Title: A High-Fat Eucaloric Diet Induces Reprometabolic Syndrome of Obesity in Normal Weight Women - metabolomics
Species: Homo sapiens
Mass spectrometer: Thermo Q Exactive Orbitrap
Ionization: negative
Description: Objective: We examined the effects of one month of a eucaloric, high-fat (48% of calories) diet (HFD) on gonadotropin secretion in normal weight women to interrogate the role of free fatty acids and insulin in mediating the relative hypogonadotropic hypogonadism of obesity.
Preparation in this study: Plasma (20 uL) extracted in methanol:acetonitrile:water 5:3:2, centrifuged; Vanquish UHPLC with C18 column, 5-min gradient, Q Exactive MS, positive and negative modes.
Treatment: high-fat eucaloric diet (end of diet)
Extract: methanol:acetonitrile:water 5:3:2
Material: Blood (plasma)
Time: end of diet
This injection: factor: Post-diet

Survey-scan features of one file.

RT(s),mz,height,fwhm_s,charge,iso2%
234,212.094,1.4e5,2,-,-
234,149.082,1.4e5,2,-,-
234,183.067,1.4e5,6,-,-
234,214.073,1.4e5,2,-,-
234,192.077,1.3e5,2,-,-
234,225.089,1.3e5,2,-,-
234,176.046,1.3e5,2,-,-
234,141.029,1.3e5,2,-,-
234,141.066,1.3e5,2,-,-
234,204.089,1.3e5,2,-,-
234,191.093,1.3e5,5,-,-
234,129.029,1.2e5,2,-,-
234,149.035,1.2e5,1,-,-
234,153.030,1.2e5,1,-,-
234,188.057,1.2e5,2,-,-
234,143.035,1.2e5,3,-,-
234,182.056,1.2e5,1,-,-
234,168.077,1.2e5,2,-,-
234,162.078,1.2e5,2,-,-
234,117.045,1.1e5,19,-,-
234,112.998,1.1e5,1,-,-
234,176.082,1.1e5,3,-,-
234,126.066,1.1e5,2,-,-
234,153.066,1.1e5,2,-,-
234,203.093,1.1e5,3,-,-
234,110.071,1.1e5,7,-,-
234,90.008,1.1e5,5,-,-
234,177.041,1.1e5,1,-,-
234,85.039,1.0e5,2,-,-
234,190.062,1.0e5,2,-,-
234,158.035,1.0e5,2,-,-
234,162.030,9.6e4,2,-,-
234,115.014,9.5e4,2,-,-
234,207.088,9.5e4,3,-,-
234,169.051,9.4e4,8,-,-
234,104.034,9.3e4,3,-,-
234,217.073,9.1e4,2,-,-
234,168.042,8.9e4,2,-,-
234,176.057,8.9e4,2,-,-
234,137.071,8.8e4,7,-,-
234,200.057,8.8e4,2,-,-
234,159.030,8.5e4,2,-,-
234,155.035,8.5e4,3,-,-
234,126.018,8.5e4,2,-,-
234,243.100,8.5e4,2,-,-
234,199.073,8.4e4,2,-,-
234,172.051,7.8e4,4,-,-
234,139.061,7.8e4,3,-,-
234,199.062,7.7e4,2,-,-
234,108.044,7.3e4,21,-,-
234,239.105,7.1e4,2,-,-
234,241.085,7.1e4,2,-,-
234,112.003,6.9e4,3,-,-
234,227.105,6.9e4,3,-,-
234,230.105,6.9e4,7,-,-
234,126.055,6.2e4,8,-,-
234,211.073,6.1e4,6,-,-
234,170.046,6.1e4,5,-,-
234,215.093,6.0e4,2,-,-
234,224.094,5.9e4,5,-,-
234,84.021,5.9e4,25,-,-
234,218.105,5.7e4,3,-,-
234,170.072,5.7e4,4,-,-
234,260.116,5.6e4,6,-,-
235,108.055,4.2e5,6,-,-
235,75.007,3.3e5,8,-,-
235,176.949,1.6e5,16,-,-
235,94.003,1.0e5,2,-,-
235,84.019,9.6e4,2,-,-
235,228.089,9.4e4,2,-,-
235,210.078,9.2e4,11,-,-
235,66.008,8.5e4,3,-,-
235,219.088,8.3e4,2,-,-
235,203.057,8.1e4,3,-,-
235,196.062,5.1e4,18,-,-
235,229.084,4.6e4,3,-,-
235,300.912,3.3e4,4,-,-
235,118.923,1.9e5,10,-,-
235,276.874,5.7e4,3,-,-
235,274.880,5.3e4,3,-,-
235,98.971,5.1e4,7,-,-
235,118.050,2.6e4,3,-,-
235,233.924,3.2e4,5,-,-
236,163.952,1.9e5,17,-,-
236,240.982,3.8e4,6,-,-
236,240.945,3.7e4,4,-,-
236,161.010,2.8e4,3,-,-
236,273.883,2.6e4,4,-,-
237,117.932,4.1e4,8,-,-
237,164.071,3.5e4,1,-,-
237,236.878,3.4e4,1,-,-
237,122.974,5.9e4,24,-,-
237,171.047,3.1e4,7,-,-
237,113.060,2.6e4,3,-,-
238,116.940,3.3e4,4,-,-
238,174.954,4.6e5,23,-,-
238,160.938,3.0e5,16,-,-
238,203.023,1.4e5,15,-,-
238,162.934,1.2e5,19,-,-
238,116.948,8.1e4,17,-,-
238,213.078,5.7e4,12,-,-
238,178.965,5.4e4,16,-,-
238,179.093,4.4e4,9,-,-
238,218.006,4.1e4,11,-,-
238,146.994,4.0e4,4,-,-
238,312.899,3.9e4,9,-,-
238,130.956,3.9e4,2,-,-
238,158.054,3.7e4,7,-,-
238,129.003,3.7e4,7,-,-
238,187.073,3.5e4,2,-,-
238,212.901,3.5e4,8,-,-
238,157.011,3.4e4,3,-,-
238,98.938,3.2e4,3,-,-
238,77.013,2.6e4,3,-,-
238,161.913,1.6e5,10,-,-
238,211.919,7.7e4,23,-,-
238,292.891,4.8e4,13,-,-
238,242.930,4.5e4,22,-,-
238,178.950,2.7e4,3,-,-
239,196.885,2.1e5,13,-,-
239,206.944,2.1e5,17,-,-
239,98.954,8.2e4,16,-,-
239,149.936,7.9e4,14,-,-
239,310.903,6.6e4,12,-,-
239,192.928,5.8e4,12,-,-
239,199.919,5.8e4,18,-,-
239,230.909,5.3e4,12,-,-
239,182.961,4.4e4,10,-,-
239,210.900,4.0e4,11,-,-
239,238.913,3.5e4,8,-,-
239,234.865,3.4e4,6,-,-
239,175.861,3.3e4,9,-,-
239,129.018,3.0e4,9,-,-
239,234.920,1.5e5,12,-,-
239,275.881,1.3e5,17,-,-
239,132.029,8.2e4,13,-,-
239,208.940,8.0e4,17,-,-
239,292.946,6.9e4,11,-,-
239,316.890,6.9e4,8,-,-
239,174.863,6.6e4,13,-,-
239,193.926,6.3e4,16,-,-
239,117.066,5.0e4,20,-,-
239,260.902,4.5e4,14,-,-
239,115.006,4.3e4,19,-,-
239,118.943,4.0e4,6,-,-
239,173.008,3.8e4,7,-,-
239,199.883,3.4e4,5,-,-
239,203.990,3.4e4,6,-,-
239,102.932,3.3e4,6,-,-
239,203.067,3.1e4,5,-,-
239,191.947,2.9e4,4,-,-
239,246.887,2.8e4,4,-,-
239,182.950,2.8e4,4,-,-
240,153.030,2.8e4,3,-,-
240,116.935,3.7e4,13,-,-
240,272.939,3.2e4,6,-,-
240,215.914,2.4e4,2,-,-
241,73.028,2.3e5,23,-,-
241,103.039,9.6e4,25,-,-
241,164.934,4.3e4,9,-,-
241,145.923,4.0e4,8,-,-
241,99.007,3.1e4,7,-,-
241,119.961,2.9e4,6,-,-
241,243.909,2.9e5,18,-,-
241,132.899,1.2e5,12,-,-
241,146.922,7.2e4,17,-,-
241,290.895,4.7e4,24,-,-
241,147.920,3.9e4,17,-,-
241,116.961,3.9e4,8,-,-
241,196.910,3.5e4,7,-,-
241,130.956,2.9e4,2,-,-
242,258.923,4.6e4,18,-,-
242,178.950,3.0e4,4,-,-
242,197.885,2.8e4,4,-,-
242,197.903,9.5e4,15,-,-
242,199.850,4.4e4,9,-,-
242,220.084,4.3e4,13,-,-
242,123.030,3.7e4,24,-,-
242,233.924,3.4e4,2,-,-
242,255.100,3.1e4,5,-,-
242,170.046,3.1e4,10,-,-
243,135.894,2.6e5,11,-,-
243,116.923,1.8e5,15,-,-
243,137.891,9.3e4,12,-,-
243,201.859,3.7e4,8,-,-
243,133.013,2.9e4,10,-,-
243,146.046,4.4e4,4,-,-
243,163.050,4.4e4,17,-,-
243,154.974,3.6e4,8,-,-
243,206.961,3.2e4,6,-,-
243,240.089,2.9e4,5,-,-
243,111.038,2.9e4,8,-,-
243,161.936,3.4e4,10,-,-
243,213.899,3.1e4,9,-,-
243,133.922,2.8e4,26,-,-
244,176.894,3.4e4,10,-,-
244,217.854,3.6e5,10,-,-
244,316.779,1.3e5,7,-,-
244,338.795,1.2e5,16,-,-
244,218.853,1.2e5,11,-,-
